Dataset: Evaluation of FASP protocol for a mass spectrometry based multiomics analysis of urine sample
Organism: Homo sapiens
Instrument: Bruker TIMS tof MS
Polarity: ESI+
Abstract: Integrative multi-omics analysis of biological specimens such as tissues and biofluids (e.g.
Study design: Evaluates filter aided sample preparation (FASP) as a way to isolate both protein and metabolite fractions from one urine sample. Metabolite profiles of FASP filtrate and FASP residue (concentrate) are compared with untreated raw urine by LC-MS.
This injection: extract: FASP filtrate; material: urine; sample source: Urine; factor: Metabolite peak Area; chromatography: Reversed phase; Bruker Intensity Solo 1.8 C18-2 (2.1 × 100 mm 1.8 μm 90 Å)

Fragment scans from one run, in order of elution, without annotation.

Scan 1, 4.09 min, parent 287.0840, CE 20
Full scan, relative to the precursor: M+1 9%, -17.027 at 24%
mzs: [44.049, 56.046, 102.076, 115.053, 122.057, 136.074, 143.016, 148.951, 166.959, 176.875, 211.106, 250.247, 253.113, 254.317, 260.756]
intensities: [46, 66, 20, 100, 34, 71, 12, 45, 76, 12, 80, 24, 55, 12, 12]

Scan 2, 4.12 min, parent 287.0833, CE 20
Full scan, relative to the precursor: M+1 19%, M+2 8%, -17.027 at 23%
mzs: [41.039, 122.066, 130.050, 138.052, 151.977, 158.083, 159.046, 165.066, 171.083, 198.111, 204.061, 222.221, 247.128]
intensities: [80, 76, 65, 17, 39, 46, 98, 76, 61, 65, 100, 17, 50]

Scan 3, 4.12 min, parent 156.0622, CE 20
mzs: [43.029, 51.023, 53.038, 54.032, 56.035, 68.036, 99.019, 118.089, 130.063]
intensities: [100, 42, 73, 29, 27, 29, 22, 5, 10]

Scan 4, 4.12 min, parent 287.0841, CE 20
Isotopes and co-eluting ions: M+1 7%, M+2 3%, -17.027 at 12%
mzs: [41.026, 44.050, 88.118, 105.888, 126.958, 136.087, 148.011, 174.073, 176.787, 207.049, 209.025, 215.945, 226.849, 265.020, 272.995]
intensities: [100, 90, 15, 15, 31, 76, 69, 15, 15, 80, 66, 42, 15, 15, 15]

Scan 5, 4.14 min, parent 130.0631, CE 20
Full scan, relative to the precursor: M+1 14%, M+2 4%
mzs: [50.014, 50.026, 51.022, 53.042, 53.050, 57.067, 63.025, 84.044, 101.941, 104.049, 104.057, 130.061]
intensities: [46, 20, 100, 36, 27, 16, 19, 30, 6, 19, 24, 67]

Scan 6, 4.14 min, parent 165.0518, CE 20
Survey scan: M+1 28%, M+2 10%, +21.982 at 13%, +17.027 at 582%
mzs: [43.717, 47.106, 57.122, 61.027, 65.038, 76.539, 77.494, 86.178, 116.252, 147.788, 158.737]
intensities: [21, 19, 19, 100, 92, 19, 19, 19, 19, 19, 19]

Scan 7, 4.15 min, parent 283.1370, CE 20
mzs: [41.973, 45.033, 46.036, 51.123, 55.053, 68.049, 69.068, 83.046, 83.059, 89.060, 98.471, 110.070, 116.014, 121.057, 124.953, 125.023, 127.095, 131.045, 152.058, 156.078, 162.023, 162.055, 187.032, 205.052, 205.063, 265.127, 265.145]
intensities: [3, 100, 32, 3, 13, 16, 13, 19, 10, 25, 25, 32, 20, 13, 21, 27, 13, 19, 15, 18, 18, 21, 24, 25, 17, 13, 4]

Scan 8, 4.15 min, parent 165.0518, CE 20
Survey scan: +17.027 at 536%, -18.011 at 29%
mzs: [61.068, 68.050, 77.038, 92.016, 104.988]
intensities: [21, 100, 95, 21, 21]

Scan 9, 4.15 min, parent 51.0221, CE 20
mzs: [50.015, 50.872]
intensities: [100, 5]

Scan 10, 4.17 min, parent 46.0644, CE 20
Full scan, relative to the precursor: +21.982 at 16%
mzs: [44.120]
intensities: [100]

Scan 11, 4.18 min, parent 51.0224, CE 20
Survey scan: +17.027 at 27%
mzs: [50.014, 50.768, 51.010]
intensities: [100, 23, 64]

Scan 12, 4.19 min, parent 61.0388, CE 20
mzs: [48.534, 48.691]
intensities: [100, 100]

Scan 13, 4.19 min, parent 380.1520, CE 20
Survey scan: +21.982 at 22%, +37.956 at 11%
mzs: [45.035, 61.009, 98.970, 119.050, 121.064, 123.042, 144.100, 151.002, 156.063, 165.054, 169.070, 174.087, 178.083, 180.008, 182.078, 185.036, 187.041, 191.853, 199.085, 213.867, 215.243, 216.030, 242.100, 254.879, 262.032, 289.024, 318.838, 330.148]
intensities: [79, 100, 39, 53, 47, 86, 14, 95, 44, 38, 86, 73, 70, 14, 82, 27, 29, 98, 55, 45, 14, 59, 14, 14, 52, 48, 14, 58]

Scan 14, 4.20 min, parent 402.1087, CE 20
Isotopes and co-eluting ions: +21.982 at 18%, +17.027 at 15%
mzs: [153.058, 174.139, 188.060, 195.937, 228.120, 235.130, 261.002, 264.127, 299.084, 327.250, 338.092, 338.311, 338.334, 353.077, 353.665, 384.131, 387.386]
intensities: [94, 18, 53, 18, 35, 18, 100, 39, 76, 18, 71, 96, 20, 67, 18, 24, 18]

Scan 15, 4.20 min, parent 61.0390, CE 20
mzs: [44.048, 45.979]
intensities: [85, 100]

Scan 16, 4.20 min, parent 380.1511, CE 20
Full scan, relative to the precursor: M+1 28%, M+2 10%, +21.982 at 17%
mzs: [57.015, 57.071, 106.008, 121.062, 136.073, 147.043, 150.942, 165.056, 171.087, 182.079, 199.080, 203.256, 204.962, 206.082, 216.029, 216.076, 356.217]
intensities: [8, 31, 8, 66, 87, 28, 8, 81, 22, 95, 100, 8, 31, 29, 32, 42, 8]

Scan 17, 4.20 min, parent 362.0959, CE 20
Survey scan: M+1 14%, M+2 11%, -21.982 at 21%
mzs: [42.032, 61.040, 75.034, 100.074, 106.934, 145.012, 147.936, 148.073, 149.075, 152.079, 160.146, 163.878, 186.975, 195.080, 216.273, 225.945, 236.104, 240.755, 258.997, 354.167]
intensities: [93, 74, 16, 72, 16, 21, 46, 81, 21, 74, 16, 18, 40, 100, 16, 91, 86, 16, 65, 16]

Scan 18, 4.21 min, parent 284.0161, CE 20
mzs: [41.037, 41.420, 42.013, 43.017, 43.032, 43.055, 45.032, 45.055, 56.271, 57.069, 58.784, 73.028, 81.254, 86.327, 97.099, 110.033, 110.070, 112.075, 122.067, 123.052, 125.024, 125.081, 127.084, 135.029, 152.054, 156.057, 156.075, 187.033, 195.122, 196.901, 204.060, 238.010, 261.567, 265.655, 267.063, 273.014]
intensities: [16, 4, 4, 16, 22, 18, 100, 5, 4, 18, 13, 25, 4, 4, 20, 26, 37, 21, 25, 22, 29, 12, 22, 14, 23, 60, 16, 21, 17, 10, 35, 9, 4, 4, 12, 21]

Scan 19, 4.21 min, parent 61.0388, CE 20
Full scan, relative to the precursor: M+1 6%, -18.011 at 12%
mzs: [43.983]
intensities: [100]

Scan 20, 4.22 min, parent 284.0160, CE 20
mzs: [41.568, 42.034, 45.032, 55.053, 55.934, 57.032, 68.050, 70.064, 107.034, 110.066, 122.071, 122.105, 127.085, 135.028, 136.024, 149.771, 152.055, 175.138, 180.095, 204.064, 208.955, 237.994, 243.090, 244.024, 257.031, 266.131]
intensities: [3, 47, 18, 100, 14, 25, 14, 14, 19, 25, 13, 21, 16, 24, 24, 14, 35, 20, 3, 10, 13, 5, 17, 16, 3, 11]

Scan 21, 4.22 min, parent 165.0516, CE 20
mzs: [41.301, 46.009, 48.557, 62.991, 101.643, 123.069, 142.280, 151.421]
intensities: [36, 36, 36, 100, 36, 56, 36, 36]

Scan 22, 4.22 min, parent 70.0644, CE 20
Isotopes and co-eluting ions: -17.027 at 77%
mzs: [47.528, 47.649, 52.791, 54.448, 55.040, 61.193, 70.063]
intensities: [8, 8, 8, 8, 31, 8, 100]

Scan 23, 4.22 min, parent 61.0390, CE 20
mzs: [43.983, 47.888, 51.845, 52.983, 58.326]
intensities: [100, 19, 19, 19, 19]

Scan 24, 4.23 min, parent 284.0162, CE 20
mzs: [42.033, 45.033, 45.600, 55.939, 57.068, 68.047, 78.950, 86.006, 107.035, 110.069, 111.075, 111.475, 113.068, 134.056, 135.028, 152.056, 157.009, 157.076, 158.056, 193.142, 217.352, 221.135, 239.113, 257.026]
intensities: [10, 56, 8, 17, 43, 34, 23, 21, 11, 27, 7, 4, 21, 23, 32, 100, 4, 18, 25, 24, 20, 15, 12, 21]

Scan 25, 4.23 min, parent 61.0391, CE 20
mzs: [41.027]
intensities: [100]

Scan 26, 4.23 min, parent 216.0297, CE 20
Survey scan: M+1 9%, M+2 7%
mzs: [53.039, 65.037, 74.004, 83.032, 89.036, 91.054, 92.056, 98.059, 103.059, 106.061, 114.982, 119.045, 121.063, 132.858, 136.072, 137.081, 201.022, 211.270]
intensities: [49, 80, 20, 7, 20, 82, 37, 42, 19, 35, 25, 35, 54, 26, 100, 63, 48, 7]

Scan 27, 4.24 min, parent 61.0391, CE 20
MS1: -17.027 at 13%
mzs: [42.266, 44.012, 50.888, 57.582]
intensities: [19, 100, 19, 19]

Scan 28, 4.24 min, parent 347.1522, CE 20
mzs: [43.017, 44.050, 45.538, 53.582, 55.054, 56.049, 57.052, 57.069, 59.312, 64.613, 70.124, 79.227, 88.038, 102.972, 119.161, 137.816, 142.083, 146.647, 164.388, 171.034, 173.526, 213.044, 232.125, 266.113, 285.129, 287.071, 288.559, 295.823, 344.205]
intensities: [24, 78, 14, 12, 85, 89, 47, 100, 12, 12, 25, 12, 56, 12, 12, 12, 47, 12, 12, 53, 12, 64, 29, 36, 25, 12, 12, 12, 12]

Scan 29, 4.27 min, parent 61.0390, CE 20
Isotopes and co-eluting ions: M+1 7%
mzs: [40.072, 42.766, 45.146]
intensities: [50, 50, 100]

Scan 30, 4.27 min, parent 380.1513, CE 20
mzs: [42.041, 61.039, 70.068, 95.048, 121.065, 123.042, 136.074, 156.060, 159.073, 165.054, 168.074, 171.085, 176.969, 182.078, 195.018, 199.083, 210.080, 216.029, 222.076, 236.055, 262.036, 271.025, 336.804]
intensities: [54, 20, 42, 28, 25, 13, 100, 87, 39, 27, 42, 89, 7, 33, 22, 52, 43, 22, 21, 25, 58, 7, 7]
